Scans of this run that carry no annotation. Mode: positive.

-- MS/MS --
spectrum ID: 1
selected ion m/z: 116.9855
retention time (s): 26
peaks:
(76.0393 : 133)
(98.9743 : 1000)
(116.9852 : 398)

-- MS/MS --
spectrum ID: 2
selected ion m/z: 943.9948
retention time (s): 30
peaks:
(479.7167 : 74)
(582.6838 : 78)
(592.8299 : 70)
(618.8040 : 62)
(638.8229 : 93)
(648.3531 : 81)
(690.5724 : 155)
(727.9594 : 78)
(797.0912 : 70)
(827.6288 : 54)
(835.8912 : 78)
(899.7518 : 62)
(943.9897 : 1000)

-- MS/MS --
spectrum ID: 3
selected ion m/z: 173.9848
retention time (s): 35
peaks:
(110.0994 : 69)
(111.9856 : 89)
(129.9942 : 63)
(130.0992 : 86)
(132.9560 : 118)
(139.1139 : 109)
(149.9629 : 60)
(150.9683 : 187)
(155.9725 : 391)
(157.1199 : 172)
(167.9483 : 63)
(168.0096 : 69)
(168.9821 : 167)
(173.9831 : 1000)

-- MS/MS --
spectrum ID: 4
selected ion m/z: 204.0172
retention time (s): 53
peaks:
(102.9700 : 300)
(127.0970 : 457)
(139.9965 : 286)
(141.0680 : 357)
(143.0693 : 514)
(158.0220 : 471)
(169.0838 : 314)
(173.9916 : 314)
(174.9892 : 686)
(176.0222 : 1000)
(180.9838 : 314)
(181.0266 : 943)
(184.9696 : 286)
(195.0205 : 343)

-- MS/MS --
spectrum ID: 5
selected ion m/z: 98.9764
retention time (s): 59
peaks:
(98.0174 : 98)
(98.0580 : 110)
(98.8946 : 104)
(98.9557 : 110)
(98.9787 : 1000)

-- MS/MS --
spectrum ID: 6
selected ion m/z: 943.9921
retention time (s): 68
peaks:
(175.0366 : 91)
(436.8677 : 110)
(472.7858 : 98)
(473.8203 : 63)
(510.7978 : 87)
(555.7835 : 47)
(680.7912 : 91)
(925.7553 : 47)
(940.0201 : 59)
(943.9931 : 1000)

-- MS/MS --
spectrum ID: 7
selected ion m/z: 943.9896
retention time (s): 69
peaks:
(129.0520 : 108)
(442.7881 : 93)
(506.8014 : 93)
(621.8935 : 98)
(634.9037 : 83)
(732.8284 : 78)
(756.8435 : 132)
(767.9526 : 132)
(779.6385 : 108)
(848.7595 : 78)
(861.1025 : 132)
(862.1051 : 137)
(908.6971 : 64)
(943.9814 : 1000)

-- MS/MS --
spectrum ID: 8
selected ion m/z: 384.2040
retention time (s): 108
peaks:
(86.0575 : 137)
(127.0895 : 75)
(129.0661 : 214)
(226.0988 : 70)
(228.0931 : 70)
(320.1731 : 1000)
(320.6735 : 370)
(320.8550 : 66)
(321.1510 : 60)
(321.1831 : 159)
(344.0010 : 73)
(346.1904 : 68)
(382.1898 : 62)
(384.2014 : 66)

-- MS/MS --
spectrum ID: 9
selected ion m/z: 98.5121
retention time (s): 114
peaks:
(87.0054 : 1000)
(90.9490 : 338)
(96.0006 : 230)
(96.0158 : 676)

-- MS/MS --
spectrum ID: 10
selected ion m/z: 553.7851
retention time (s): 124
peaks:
(102.0531 : 67)
(129.1060 : 317)
(157.0971 : 138)
(255.1419 : 64)
(285.1551 : 131)
(342.1841 : 113)
(382.6903 : 53)
(400.2389 : 56)
(417.4977 : 53)
(432.3578 : 61)
(440.2237 : 64)
(473.2090 : 87)
(536.9951 : 94)
(553.7823 : 1000)

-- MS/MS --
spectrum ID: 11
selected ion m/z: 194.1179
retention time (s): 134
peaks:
(89.0665 : 170)
(107.0696 : 109)
(110.9554 : 100)
(133.0888 : 157)
(135.0404 : 188)
(139.1099 : 87)
(151.0962 : 87)
(159.0013 : 131)
(170.9719 : 96)
(171.9899 : 179)
(177.1139 : 210)
(179.0952 : 135)
(188.9643 : 148)
(194.1197 : 1000)

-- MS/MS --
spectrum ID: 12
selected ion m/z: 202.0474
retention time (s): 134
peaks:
(115.9807 : 65)
(118.9664 : 65)
(132.9519 : 68)
(136.9503 : 91)
(141.0925 : 78)
(145.0824 : 94)
(146.9950 : 65)
(147.1033 : 88)
(156.0431 : 107)
(157.0022 : 65)
(174.9525 : 78)
(176.0205 : 111)
(198.9951 : 75)
(202.0494 : 1000)

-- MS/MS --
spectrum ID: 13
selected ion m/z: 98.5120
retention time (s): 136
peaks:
(77.9993 : 119)
(87.0014 : 208)
(88.0243 : 308)
(90.9464 : 103)
(95.9844 : 93)
(96.0087 : 1000)
(96.0657 : 61)

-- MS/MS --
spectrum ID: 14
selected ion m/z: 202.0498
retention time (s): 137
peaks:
(106.9851 : 92)
(111.1152 : 75)
(120.0453 : 62)
(134.9940 : 69)
(141.0117 : 39)
(143.0100 : 102)
(176.9714 : 98)
(177.9857 : 111)
(178.9409 : 69)
(195.9636 : 62)
(196.0486 : 85)
(202.0501 : 1000)

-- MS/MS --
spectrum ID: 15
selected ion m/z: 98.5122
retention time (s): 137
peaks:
(87.0057 : 911)
(88.0232 : 228)
(95.0115 : 342)
(96.0082 : 1000)
(96.0564 : 154)
(97.0102 : 276)

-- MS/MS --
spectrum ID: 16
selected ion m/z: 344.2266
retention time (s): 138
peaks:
(89.0588 : 288)
(130.0528 : 107)
(133.0853 : 123)
(143.9511 : 136)
(163.0700 : 181)
(164.0836 : 146)
(215.1040 : 91)
(239.1544 : 113)
(271.9090 : 97)
(300.7902 : 100)
(320.9577 : 104)
(327.1966 : 1000)
(340.4191 : 113)
(344.2281 : 447)

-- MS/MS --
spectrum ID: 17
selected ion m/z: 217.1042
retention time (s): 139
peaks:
(91.0591 : 88)
(116.9805 : 77)
(133.9259 : 71)
(134.9968 : 156)
(138.9573 : 82)
(150.9635 : 77)
(173.9809 : 94)
(174.9893 : 105)
(181.1206 : 65)
(183.0713 : 102)
(192.0009 : 68)
(192.9854 : 88)
(194.9964 : 134)
(217.1039 : 1000)

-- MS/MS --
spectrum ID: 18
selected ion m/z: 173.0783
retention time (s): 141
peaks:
(129.9978 : 133)
(131.9302 : 54)
(132.9562 : 120)
(139.0170 : 264)
(149.0114 : 101)
(149.9343 : 158)
(149.9836 : 52)
(150.0160 : 109)
(150.9681 : 177)
(155.9748 : 250)
(167.0107 : 90)
(167.9567 : 57)
(168.9883 : 84)
(173.0781 : 1000)

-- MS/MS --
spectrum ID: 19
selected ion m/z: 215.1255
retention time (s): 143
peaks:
(84.0447 : 138)
(123.0850 : 142)
(124.0876 : 83)
(133.9689 : 75)
(150.9693 : 154)
(173.0053 : 98)
(173.9846 : 126)
(178.1319 : 193)
(190.0954 : 122)
(191.9487 : 87)
(191.9747 : 126)
(199.1137 : 87)
(209.9790 : 252)
(215.1252 : 1000)

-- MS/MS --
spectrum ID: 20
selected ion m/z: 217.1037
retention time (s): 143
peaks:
(97.1019 : 104)
(120.0851 : 117)
(142.0883 : 117)
(173.9851 : 396)
(174.9902 : 117)
(177.0810 : 108)
(192.9696 : 108)
(195.0161 : 142)
(199.0571 : 108)
(201.1146 : 137)
(201.1423 : 117)
(208.0918 : 129)
(210.9836 : 108)
(217.1040 : 1000)

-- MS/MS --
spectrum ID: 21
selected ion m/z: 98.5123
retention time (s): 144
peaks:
(85.0048 : 74)
(87.0055 : 389)
(88.0214 : 142)
(90.9534 : 161)
(95.0129 : 376)
(96.0094 : 1000)

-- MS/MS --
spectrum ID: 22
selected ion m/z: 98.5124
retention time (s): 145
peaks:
(87.0034 : 356)
(96.0091 : 1000)
(96.1314 : 83)

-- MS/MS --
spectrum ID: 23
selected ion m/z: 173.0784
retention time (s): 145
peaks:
(97.0822 : 57)
(111.9830 : 45)
(113.0961 : 45)
(118.0864 : 75)
(120.0265 : 65)
(125.9650 : 65)
(130.9849 : 63)
(132.9588 : 55)
(150.0135 : 132)
(150.9643 : 87)
(155.9699 : 69)
(157.1259 : 49)
(167.9360 : 47)
(173.0780 : 1000)

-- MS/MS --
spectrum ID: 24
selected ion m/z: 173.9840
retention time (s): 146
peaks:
(97.0707 : 145)
(113.9428 : 115)
(115.9601 : 98)
(116.0737 : 150)
(131.0685 : 94)
(131.0906 : 141)
(137.0578 : 103)
(150.0110 : 286)
(150.9691 : 350)
(153.0145 : 205)
(155.1061 : 98)
(155.9733 : 581)
(157.1203 : 154)
(173.9880 : 1000)

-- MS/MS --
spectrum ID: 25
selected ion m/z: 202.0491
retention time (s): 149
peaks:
(87.0302 : 221)
(111.1163 : 201)
(113.9659 : 84)
(138.0567 : 108)
(167.1433 : 96)
(173.9715 : 88)
(174.9961 : 96)
(177.9880 : 72)
(181.0407 : 60)
(187.2136 : 88)
(195.9642 : 209)
(196.0327 : 185)
(197.9733 : 96)
(202.0489 : 1000)

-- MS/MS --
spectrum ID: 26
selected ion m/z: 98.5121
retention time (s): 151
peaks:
(87.0036 : 183)
(87.4312 : 31)
(96.0079 : 209)
(96.5116 : 97)
(96.5321 : 37)
(96.6851 : 83)
(96.7629 : 42)
(98.5122 : 1000)

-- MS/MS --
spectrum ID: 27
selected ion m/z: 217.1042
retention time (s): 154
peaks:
(134.9966 : 119)
(144.0311 : 134)
(146.0982 : 90)
(160.0549 : 75)
(168.9788 : 119)
(169.0759 : 101)
(173.9832 : 119)
(176.0230 : 157)
(192.9796 : 71)
(195.0117 : 82)
(200.9857 : 116)
(210.9916 : 82)
(214.1454 : 90)
(217.1042 : 1000)

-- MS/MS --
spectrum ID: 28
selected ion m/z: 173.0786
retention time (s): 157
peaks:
(111.9844 : 73)
(121.0074 : 60)
(131.9317 : 77)
(135.9194 : 38)
(142.9724 : 73)
(149.9395 : 43)
(150.0141 : 56)
(157.1227 : 47)
(162.0430 : 36)
(167.0117 : 73)
(167.9351 : 41)
(167.9560 : 66)
(168.9757 : 51)
(173.0783 : 1000)

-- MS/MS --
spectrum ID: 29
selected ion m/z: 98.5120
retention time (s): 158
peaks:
(87.0035 : 736)
(88.0258 : 190)
(96.0106 : 1000)

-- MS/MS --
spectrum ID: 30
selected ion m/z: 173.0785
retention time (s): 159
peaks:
(81.0713 : 114)
(85.0305 : 94)
(90.9509 : 169)
(100.0413 : 122)
(116.0721 : 82)
(122.0100 : 82)
(132.9556 : 149)
(149.9434 : 212)
(150.0211 : 204)
(150.9659 : 94)
(151.0072 : 106)
(155.9750 : 161)
(168.9776 : 94)
(173.0761 : 1000)

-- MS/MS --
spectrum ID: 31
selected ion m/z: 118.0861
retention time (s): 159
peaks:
(116.0056 : 73)
(118.0861 : 1000)

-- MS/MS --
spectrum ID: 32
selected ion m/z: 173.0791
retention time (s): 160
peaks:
(97.0620 : 75)
(113.0940 : 78)
(123.0395 : 104)
(130.9629 : 72)
(132.0404 : 64)
(139.0193 : 64)
(149.9394 : 75)
(150.0158 : 306)
(150.9690 : 90)
(154.0917 : 87)
(155.9761 : 147)
(168.9546 : 66)
(171.0383 : 87)
(173.0786 : 1000)

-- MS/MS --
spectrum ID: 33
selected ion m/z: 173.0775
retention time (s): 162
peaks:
(111.9879 : 61)
(121.0057 : 79)
(129.1016 : 69)
(130.9911 : 87)
(131.9315 : 83)
(149.9432 : 278)
(150.0141 : 144)
(150.9641 : 227)
(151.9409 : 54)
(157.1261 : 116)
(157.9668 : 87)
(167.0156 : 83)
(173.0780 : 1000)

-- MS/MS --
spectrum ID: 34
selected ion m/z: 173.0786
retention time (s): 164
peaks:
(84.9590 : 193)
(91.0552 : 64)
(114.0563 : 109)
(132.9594 : 125)
(136.0853 : 91)
(139.0219 : 476)
(148.9723 : 76)
(149.9414 : 370)
(150.0095 : 140)
(150.9654 : 91)
(152.1882 : 64)
(155.9734 : 72)
(167.0105 : 106)
(173.0793 : 1000)

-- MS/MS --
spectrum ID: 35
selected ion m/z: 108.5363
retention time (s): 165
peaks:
(87.0031 : 311)
(95.5137 : 135)
(98.5106 : 1000)
(99.0120 : 104)
(99.5112 : 123)
(99.5264 : 119)
(100.5097 : 119)
(106.1681 : 143)
(106.5209 : 175)

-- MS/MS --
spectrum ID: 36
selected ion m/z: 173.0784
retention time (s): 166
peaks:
(84.9600 : 164)
(116.0074 : 114)
(131.9318 : 119)
(131.9729 : 74)
(132.0027 : 66)
(139.0150 : 85)
(149.0014 : 93)
(149.9448 : 98)
(150.0124 : 153)
(150.0457 : 90)
(167.9496 : 159)
(167.9722 : 103)
(171.0620 : 69)
(173.0770 : 1000)

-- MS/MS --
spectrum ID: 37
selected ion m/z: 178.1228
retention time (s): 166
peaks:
(89.0574 : 112)
(98.9780 : 153)
(115.9855 : 80)
(116.9861 : 77)
(118.9652 : 101)
(119.0477 : 188)
(120.0517 : 59)
(134.9999 : 91)
(145.0461 : 77)
(147.0794 : 98)
(155.0480 : 139)
(159.0087 : 101)
(172.9057 : 77)
(178.1240 : 1000)

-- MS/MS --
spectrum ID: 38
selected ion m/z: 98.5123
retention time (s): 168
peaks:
(87.0047 : 636)
(88.0247 : 138)
(90.9467 : 129)
(96.0113 : 1000)

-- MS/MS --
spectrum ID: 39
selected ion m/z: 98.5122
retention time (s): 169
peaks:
(87.0022 : 1000)
(87.1060 : 312)
(88.0231 : 211)
(96.0056 : 102)
(96.0522 : 219)

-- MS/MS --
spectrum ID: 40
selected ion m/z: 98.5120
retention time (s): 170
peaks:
(85.9126 : 211)
(87.0047 : 359)
(96.0114 : 1000)

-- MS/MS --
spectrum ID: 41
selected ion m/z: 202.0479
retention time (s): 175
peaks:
(102.9659 : 109)
(118.0781 : 146)
(121.9771 : 150)
(147.1423 : 105)
(155.0066 : 127)
(178.0952 : 132)
(179.9800 : 127)
(180.0059 : 100)
(182.9839 : 100)
(187.1181 : 191)
(195.9707 : 100)
(196.9846 : 123)
(199.0419 : 127)
(202.0495 : 1000)

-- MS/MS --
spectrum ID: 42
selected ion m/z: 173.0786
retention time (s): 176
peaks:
(81.0760 : 62)
(90.9021 : 49)
(95.0074 : 64)
(112.0743 : 49)
(121.0085 : 49)
(132.1012 : 54)
(144.9816 : 52)
(149.9477 : 113)
(150.0097 : 167)
(151.0634 : 97)
(167.0107 : 101)
(167.9774 : 64)
(170.9661 : 82)
(173.0778 : 1000)

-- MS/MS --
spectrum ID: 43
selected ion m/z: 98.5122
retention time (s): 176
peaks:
(84.9471 : 406)
(87.0016 : 539)
(88.0233 : 417)
(96.0095 : 1000)
(97.0096 : 154)

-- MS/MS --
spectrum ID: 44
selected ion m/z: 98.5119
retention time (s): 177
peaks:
(79.0195 : 110)
(86.0052 : 155)
(86.9890 : 138)
(87.0048 : 983)
(88.0223 : 160)
(90.0136 : 249)
(96.0090 : 1000)

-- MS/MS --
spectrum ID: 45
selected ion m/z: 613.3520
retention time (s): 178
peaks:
(86.0965 : 97)
(120.0778 : 37)
(129.1021 : 51)
(209.1034 : 30)
(217.1338 : 133)
(233.1685 : 57)
(245.1298 : 68)
(320.1328 : 53)
(358.2149 : 32)
(425.1773 : 39)
(429.2427 : 49)
(435.2704 : 28)
(547.8008 : 34)
(613.3518 : 1000)

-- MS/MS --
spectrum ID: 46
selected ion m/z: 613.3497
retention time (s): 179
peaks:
(84.0775 : 48)
(166.0638 : 42)
(209.1039 : 53)
(217.1366 : 306)
(218.1284 : 41)
(245.1271 : 62)
(277.1692 : 56)
(295.1893 : 40)
(456.2245 : 41)
(522.2633 : 48)
(547.3005 : 56)
(549.3121 : 40)
(593.2451 : 48)
(613.3524 : 1000)

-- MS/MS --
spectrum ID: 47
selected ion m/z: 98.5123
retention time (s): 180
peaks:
(87.0058 : 511)
(96.0091 : 1000)

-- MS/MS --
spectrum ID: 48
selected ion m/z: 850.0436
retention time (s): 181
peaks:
(129.0509 : 160)
(317.9371 : 119)
(379.0708 : 151)
(415.1607 : 146)
(462.8528 : 155)
(527.8124 : 155)
(553.9937 : 114)
(635.2089 : 173)
(638.9224 : 169)
(655.9837 : 183)
(675.9833 : 279)
(676.9842 : 119)
(808.0056 : 1000)
(850.0314 : 132)

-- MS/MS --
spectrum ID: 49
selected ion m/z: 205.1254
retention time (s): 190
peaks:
(121.0281 : 195)
(127.0915 : 124)
(144.9946 : 112)
(158.9753 : 143)
(160.0157 : 96)
(162.9931 : 104)
(163.1177 : 104)
(172.9626 : 139)
(181.9925 : 235)
(183.0355 : 100)
(186.1049 : 104)
(199.0109 : 235)
(202.0199 : 147)
(205.1261 : 1000)

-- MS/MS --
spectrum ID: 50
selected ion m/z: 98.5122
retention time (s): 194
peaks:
(87.0079 : 408)
(87.0584 : 108)
(96.0085 : 1000)

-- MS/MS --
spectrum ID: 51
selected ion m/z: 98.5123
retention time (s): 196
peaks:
(87.0051 : 665)
(90.9462 : 97)
(95.0113 : 163)
(96.0099 : 1000)

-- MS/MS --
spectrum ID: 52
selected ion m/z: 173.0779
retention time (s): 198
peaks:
(129.9946 : 42)
(132.0026 : 62)
(132.9581 : 55)
(133.9277 : 33)
(149.9768 : 40)
(150.0137 : 114)
(150.9679 : 62)
(151.9362 : 29)
(154.9677 : 32)
(167.0154 : 49)
(168.0534 : 23)
(173.0777 : 1000)

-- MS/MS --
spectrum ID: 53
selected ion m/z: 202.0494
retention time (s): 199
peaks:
(116.0045 : 83)
(126.0546 : 70)
(141.0518 : 90)
(150.0985 : 83)
(154.9339 : 77)
(155.0829 : 87)
(159.9384 : 67)
(173.1364 : 60)
(177.9489 : 73)
(182.0480 : 83)
(184.9674 : 87)
(190.9673 : 77)
(195.9682 : 207)
(202.0466 : 1000)

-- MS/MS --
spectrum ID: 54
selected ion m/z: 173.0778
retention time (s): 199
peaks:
(90.9486 : 73)
(101.0230 : 58)
(110.1059 : 71)
(116.0715 : 78)
(119.0146 : 78)
(131.0680 : 54)
(132.0010 : 91)
(149.9382 : 102)
(149.9613 : 67)
(150.0192 : 123)
(151.9626 : 58)
(163.0854 : 97)
(165.0670 : 60)
(173.0788 : 1000)

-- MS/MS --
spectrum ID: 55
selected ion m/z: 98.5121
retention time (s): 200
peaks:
(77.9999 : 136)
(87.0044 : 1000)
(96.0097 : 621)
(97.0102 : 443)

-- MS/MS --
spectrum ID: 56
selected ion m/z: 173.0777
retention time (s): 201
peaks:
(75.0260 : 71)
(103.0586 : 71)
(121.0066 : 63)
(131.0844 : 63)
(131.9125 : 66)
(148.9651 : 107)
(149.9368 : 66)
(150.0130 : 213)
(150.9485 : 74)
(165.9734 : 63)
(166.9824 : 68)
(167.9464 : 82)
(167.9635 : 101)
(173.0781 : 1000)

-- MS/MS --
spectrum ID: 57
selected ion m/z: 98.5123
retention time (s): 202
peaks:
(77.9994 : 100)
(87.0039 : 1000)
(88.0213 : 116)
(90.9491 : 88)
(96.0096 : 606)
(96.0583 : 201)
(96.0763 : 48)

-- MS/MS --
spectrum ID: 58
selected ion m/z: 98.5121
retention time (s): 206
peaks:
(87.0042 : 533)
(96.0107 : 1000)

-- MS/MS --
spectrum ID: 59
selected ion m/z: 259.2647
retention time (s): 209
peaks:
(79.0528 : 118)
(98.9749 : 310)
(129.1292 : 86)
(147.1376 : 1000)
(176.0197 : 147)
(195.0137 : 151)
(195.9588 : 90)
(203.1046 : 82)
(204.2010 : 73)
(218.0322 : 73)
(219.0668 : 122)
(233.0571 : 159)
(244.1642 : 94)
(248.0103 : 82)

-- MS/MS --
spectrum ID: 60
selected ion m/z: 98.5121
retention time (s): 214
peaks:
(87.0043 : 1000)
(90.9467 : 62)
(96.0046 : 164)
(97.0087 : 133)

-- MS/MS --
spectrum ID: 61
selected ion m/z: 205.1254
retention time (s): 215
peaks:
(123.0637 : 61)
(149.0256 : 54)
(161.0928 : 48)
(162.9689 : 47)
(163.0057 : 68)
(163.1136 : 38)
(169.0861 : 47)
(175.9866 : 34)
(179.0177 : 36)
(181.0287 : 84)
(181.1317 : 129)
(181.9846 : 36)
(199.0110 : 50)
(205.1236 : 1000)

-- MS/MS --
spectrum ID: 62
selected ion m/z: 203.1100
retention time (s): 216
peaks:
(77.0055 : 94)
(103.0177 : 100)
(121.0302 : 66)
(129.1259 : 134)
(132.1040 : 77)
(145.9633 : 60)
(147.1361 : 191)
(161.0954 : 91)
(179.9582 : 154)
(180.0164 : 69)
(185.0967 : 94)
(194.9815 : 63)
(199.0105 : 66)
(203.1097 : 1000)

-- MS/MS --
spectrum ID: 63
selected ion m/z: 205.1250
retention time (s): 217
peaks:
(121.0348 : 84)
(149.1324 : 73)
(162.0088 : 63)
(163.0016 : 102)
(163.1160 : 253)
(172.9445 : 57)
(176.0186 : 78)
(176.9743 : 81)
(181.1148 : 60)
(183.8624 : 104)
(187.0057 : 84)
(187.1176 : 63)
(191.8079 : 55)
(205.1252 : 1000)

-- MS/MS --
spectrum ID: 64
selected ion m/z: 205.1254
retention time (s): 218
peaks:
(135.0482 : 81)
(140.9548 : 64)
(147.1404 : 78)
(149.0223 : 164)
(149.9935 : 92)
(163.0068 : 148)
(163.1141 : 89)
(163.9666 : 64)
(165.0258 : 67)
(172.0744 : 72)
(176.0134 : 86)
(181.9811 : 125)
(186.0076 : 72)
(205.1238 : 1000)

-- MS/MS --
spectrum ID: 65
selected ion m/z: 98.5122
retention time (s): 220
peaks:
(87.0048 : 579)
(96.0089 : 1000)

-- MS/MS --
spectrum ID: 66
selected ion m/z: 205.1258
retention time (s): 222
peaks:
(89.0414 : 63)
(103.0210 : 55)
(132.8880 : 82)
(145.9228 : 68)
(162.9880 : 87)
(163.0210 : 85)
(163.1112 : 126)
(181.0333 : 112)
(181.9935 : 96)
(187.1098 : 164)
(205.1262 : 1000)

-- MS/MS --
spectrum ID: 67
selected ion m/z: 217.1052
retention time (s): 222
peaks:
(137.0921 : 64)
(150.9694 : 125)
(151.9336 : 87)
(151.9769 : 74)
(153.9757 : 68)
(157.9196 : 77)
(163.1115 : 58)
(169.9484 : 90)
(173.9830 : 106)
(176.0258 : 55)
(200.1340 : 51)
(217.1029 : 1000)

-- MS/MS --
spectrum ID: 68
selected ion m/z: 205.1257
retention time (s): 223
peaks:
(84.9558 : 56)
(121.0030 : 50)
(127.0914 : 76)
(128.9862 : 46)
(131.0665 : 48)
(145.1125 : 50)
(163.1169 : 107)
(170.0082 : 50)
(178.0979 : 66)
(181.0182 : 60)
(187.1179 : 74)
(192.0220 : 89)
(199.0145 : 64)
(205.1264 : 1000)

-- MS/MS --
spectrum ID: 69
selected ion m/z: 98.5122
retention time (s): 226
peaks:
(87.0035 : 823)
(88.0249 : 100)
(96.0076 : 1000)
(96.1122 : 85)
(97.0104 : 369)

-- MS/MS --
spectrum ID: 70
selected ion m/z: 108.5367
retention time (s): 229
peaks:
(86.0089 : 385)
(87.0012 : 281)
(87.0885 : 469)
(96.0110 : 1000)
(98.0166 : 500)
(98.9435 : 271)

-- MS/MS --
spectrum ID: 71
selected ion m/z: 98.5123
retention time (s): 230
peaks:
(87.0025 : 358)
(87.0736 : 259)
(88.0242 : 136)
(96.0101 : 1000)

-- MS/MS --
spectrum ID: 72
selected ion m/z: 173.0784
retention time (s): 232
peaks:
(84.9590 : 31)
(90.9069 : 43)
(121.0082 : 31)
(131.9283 : 132)
(132.0054 : 68)
(139.1145 : 68)
(149.9395 : 74)
(150.0136 : 111)
(150.9648 : 45)
(151.0770 : 41)
(156.0123 : 41)
(167.0156 : 138)
(167.9399 : 45)
(173.0760 : 1000)

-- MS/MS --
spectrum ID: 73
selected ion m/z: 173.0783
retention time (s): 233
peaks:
(85.1033 : 56)
(87.9166 : 61)
(119.0839 : 54)
(131.9325 : 73)
(132.8904 : 54)
(133.9347 : 56)
(149.9404 : 113)
(150.0116 : 331)
(150.0663 : 115)
(150.9740 : 141)
(151.9317 : 85)
(155.9733 : 77)
(167.0086 : 56)
(173.0783 : 1000)

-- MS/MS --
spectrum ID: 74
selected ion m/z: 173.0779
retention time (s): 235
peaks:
(86.0981 : 52)
(107.0856 : 42)
(122.0123 : 33)
(131.9314 : 32)
(137.0941 : 39)
(138.9487 : 34)
(148.9791 : 38)
(150.0122 : 74)
(155.9760 : 126)
(167.0036 : 34)
(167.9481 : 61)
(168.9744 : 62)
(171.0463 : 47)
(173.0781 : 1000)

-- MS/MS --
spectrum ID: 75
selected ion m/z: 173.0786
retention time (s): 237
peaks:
(86.9658 : 42)
(95.0868 : 47)
(109.0963 : 37)
(115.9586 : 47)
(122.0188 : 39)
(132.9560 : 42)
(145.9890 : 33)
(149.9401 : 110)
(150.0111 : 116)
(150.9717 : 80)
(151.9413 : 49)
(153.0347 : 43)
(155.9785 : 77)
(173.0792 : 1000)

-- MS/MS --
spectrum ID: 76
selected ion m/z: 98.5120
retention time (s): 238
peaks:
(87.0038 : 487)
(90.9483 : 134)
(95.0127 : 126)
(96.0090 : 1000)

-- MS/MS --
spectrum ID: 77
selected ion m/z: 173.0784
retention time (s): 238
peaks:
(99.0798 : 34)
(131.9305 : 36)
(137.0539 : 47)
(149.9402 : 84)
(150.0159 : 88)
(150.0641 : 88)
(155.9683 : 54)
(157.1233 : 49)
(167.9526 : 45)
(168.9819 : 45)
(173.0798 : 1000)

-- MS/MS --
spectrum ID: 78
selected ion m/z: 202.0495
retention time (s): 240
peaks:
(87.0300 : 204)
(111.1183 : 106)
(120.0559 : 77)
(124.0783 : 117)
(129.1255 : 150)
(149.0077 : 55)
(158.9568 : 128)
(174.0536 : 95)
(176.0243 : 153)
(184.8902 : 135)
(195.9566 : 80)
(196.9889 : 84)
(199.1298 : 99)
(202.0476 : 1000)

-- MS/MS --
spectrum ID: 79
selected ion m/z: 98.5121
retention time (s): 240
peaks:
(87.0045 : 686)
(90.9498 : 191)
(96.0097 : 1000)

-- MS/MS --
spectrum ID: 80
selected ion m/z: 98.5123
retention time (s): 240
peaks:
(77.9995 : 216)
(80.0150 : 94)
(87.0031 : 497)
(88.0226 : 181)
(90.9502 : 152)
(96.0095 : 1000)
(96.0577 : 164)

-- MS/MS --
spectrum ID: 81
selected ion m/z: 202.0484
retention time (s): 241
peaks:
(88.0361 : 143)
(97.0644 : 122)
(98.9860 : 126)
(102.9716 : 147)
(129.1309 : 160)
(135.9507 : 177)
(147.1399 : 139)
(178.9995 : 101)
(182.0415 : 105)
(190.0362 : 101)
(195.9560 : 139)
(196.0111 : 126)
(200.0943 : 134)
(202.0488 : 1000)

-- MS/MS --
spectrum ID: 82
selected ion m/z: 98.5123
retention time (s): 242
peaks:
(87.0031 : 378)
(88.0266 : 400)
(96.0083 : 1000)

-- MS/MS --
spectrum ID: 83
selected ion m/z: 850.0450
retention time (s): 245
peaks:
(86.0972 : 195)
(103.0771 : 102)
(120.0788 : 118)
(123.0410 : 89)
(159.0943 : 99)
(210.1618 : 141)
(268.1410 : 93)
(279.0939 : 93)
(482.8701 : 99)
(548.2247 : 137)
(675.9795 : 230)
(808.0057 : 1000)
(809.0064 : 217)
(850.0460 : 393)

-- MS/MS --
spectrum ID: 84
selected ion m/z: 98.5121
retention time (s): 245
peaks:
(87.0030 : 969)
(90.9422 : 196)
(96.0097 : 1000)

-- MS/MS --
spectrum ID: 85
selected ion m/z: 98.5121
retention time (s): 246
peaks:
(87.0021 : 305)
(88.0230 : 1000)
(96.0117 : 642)

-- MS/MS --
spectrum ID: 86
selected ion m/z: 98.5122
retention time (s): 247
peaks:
(87.0037 : 1000)
(88.0064 : 271)
(90.9482 : 83)
(96.0089 : 847)

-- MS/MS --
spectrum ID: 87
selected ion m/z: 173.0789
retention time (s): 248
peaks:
(90.9022 : 45)
(111.9824 : 50)
(122.0178 : 45)
(130.0949 : 39)
(131.9272 : 48)
(149.9374 : 39)
(150.0135 : 255)
(150.0616 : 54)
(151.0152 : 41)
(153.0523 : 59)
(155.9778 : 98)
(167.0125 : 43)
(169.9788 : 39)
(173.0788 : 1000)

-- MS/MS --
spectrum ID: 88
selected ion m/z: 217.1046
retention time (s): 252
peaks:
(139.1085 : 97)
(145.1035 : 81)
(162.0928 : 84)
(165.1251 : 87)
(172.9522 : 68)
(175.0310 : 68)
(176.0175 : 68)
(181.1253 : 97)
(192.9911 : 103)
(194.9897 : 68)
(200.0997 : 106)
(203.1308 : 68)
(204.1221 : 90)
(217.1052 : 1000)

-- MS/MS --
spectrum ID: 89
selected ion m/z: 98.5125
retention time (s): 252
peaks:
(87.0034 : 479)
(87.0381 : 150)
(96.0099 : 1000)

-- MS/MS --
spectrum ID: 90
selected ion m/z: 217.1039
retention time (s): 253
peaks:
(116.9680 : 167)
(134.9946 : 116)
(143.1105 : 112)
(151.9373 : 77)
(169.0167 : 94)
(173.9877 : 82)
(189.0243 : 94)
(192.9974 : 94)
(193.9677 : 69)
(201.1146 : 60)
(217.1051 : 1000)

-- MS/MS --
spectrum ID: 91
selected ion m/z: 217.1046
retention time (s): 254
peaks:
(111.1105 : 118)
(122.1075 : 122)
(134.9953 : 207)
(140.0036 : 106)
(143.0821 : 150)
(151.9527 : 150)
(153.0850 : 122)
(157.1201 : 106)
(158.0076 : 146)
(158.0792 : 110)
(161.1180 : 134)
(195.0197 : 154)
(213.0022 : 130)
(217.1051 : 1000)

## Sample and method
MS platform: maXis
Study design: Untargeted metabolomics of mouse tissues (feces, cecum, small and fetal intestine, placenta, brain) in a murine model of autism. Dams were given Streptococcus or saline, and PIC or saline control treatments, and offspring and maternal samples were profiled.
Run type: blank
Project: CalTech murine model autism study
Repository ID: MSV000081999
